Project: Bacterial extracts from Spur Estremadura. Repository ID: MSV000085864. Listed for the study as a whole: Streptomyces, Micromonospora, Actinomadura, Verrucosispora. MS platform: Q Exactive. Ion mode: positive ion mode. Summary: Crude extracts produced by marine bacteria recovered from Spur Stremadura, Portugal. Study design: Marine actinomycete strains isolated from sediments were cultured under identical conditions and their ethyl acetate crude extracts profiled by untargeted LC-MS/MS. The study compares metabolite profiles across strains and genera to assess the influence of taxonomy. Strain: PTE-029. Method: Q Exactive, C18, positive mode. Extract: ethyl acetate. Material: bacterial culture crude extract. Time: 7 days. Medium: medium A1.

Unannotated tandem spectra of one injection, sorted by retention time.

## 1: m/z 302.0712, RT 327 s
223.005/41
238.028/6
241.016/18
246.021/100
252.008/7
256.039/13
261.044/98
264.032/5
279.055/51
302.071/9

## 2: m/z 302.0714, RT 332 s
223.005/39
238.028/6
241.016/16
246.021/100
252.008/6
256.039/12
261.044/97
261.122/6
279.055/50
302.071/8

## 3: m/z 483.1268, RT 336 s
121.065/3
137.046/4
149.023/10
163.039/32
221.081/7
281.102/5
303.084/4
325.155/4
412.286/3
483.126/100

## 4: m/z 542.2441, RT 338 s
279.066/20
386.189/15
402.148/17
424.173/23
432.194/22
442.182/64
445.168/17
450.207/15
460.191/100
496.218/26

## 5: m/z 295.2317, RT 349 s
90.977/9
95.086/4
109.101/4
113.096/5
121.065/44
121.101/3
123.081/5
138.091/100
250.180/55
277.216/7

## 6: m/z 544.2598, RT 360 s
382.159/6
390.164/10
406.160/8
408.175/36
424.169/11
426.185/100
440.165/10
444.195/29
462.206/28
476.186/7

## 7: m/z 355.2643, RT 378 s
95.086/14
109.102/13
145.101/46
147.117/13
149.133/20
159.117/13
295.318/16
309.257/97
337.253/21
355.260/100

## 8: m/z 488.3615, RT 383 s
81.070/4
95.086/4
137.046/100
162.091/6
206.081/8
264.159/5
335.295/9
352.321/10
471.333/17
488.357/19

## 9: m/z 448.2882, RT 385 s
137.046/6
165.127/7
211.078/4
319.136/2
343.173/2
358.196/13
371.187/3
375.199/100
377.284/2
395.294/2

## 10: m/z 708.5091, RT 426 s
81.071/2
111.044/2
304.335/2
327.078/9
383.140/26
439.203/53
495.266/100
551.328/47
607.392/56
663.454/46

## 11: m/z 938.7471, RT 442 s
85.102/13
99.117/2
141.164/3
149.023/100
167.034/30
304.340/2
304.368/2
307.191/6
447.345/3
862.299/1

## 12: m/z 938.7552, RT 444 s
85.102/15
141.163/3
149.023/100
166.943/3
167.034/24
225.743/3
307.190/5
457.838/3
783.007/4

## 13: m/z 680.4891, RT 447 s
89.060/7
133.086/3
163.039/4
327.079/13
383.141/29
439.203/53
495.266/100
551.328/49
607.391/49
663.455/32

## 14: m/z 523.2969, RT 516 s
90.977/2
148.004/26
149.007/3
315.157/2
397.270/2
398.275/9
455.313/100
487.268/18
505.279/14
523.292/6

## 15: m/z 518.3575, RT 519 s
105.070/6
126.022/8
208.064/4
322.260/4
340.273/8
416.295/100
465.286/68
483.298/6
501.308/3
518.362/32
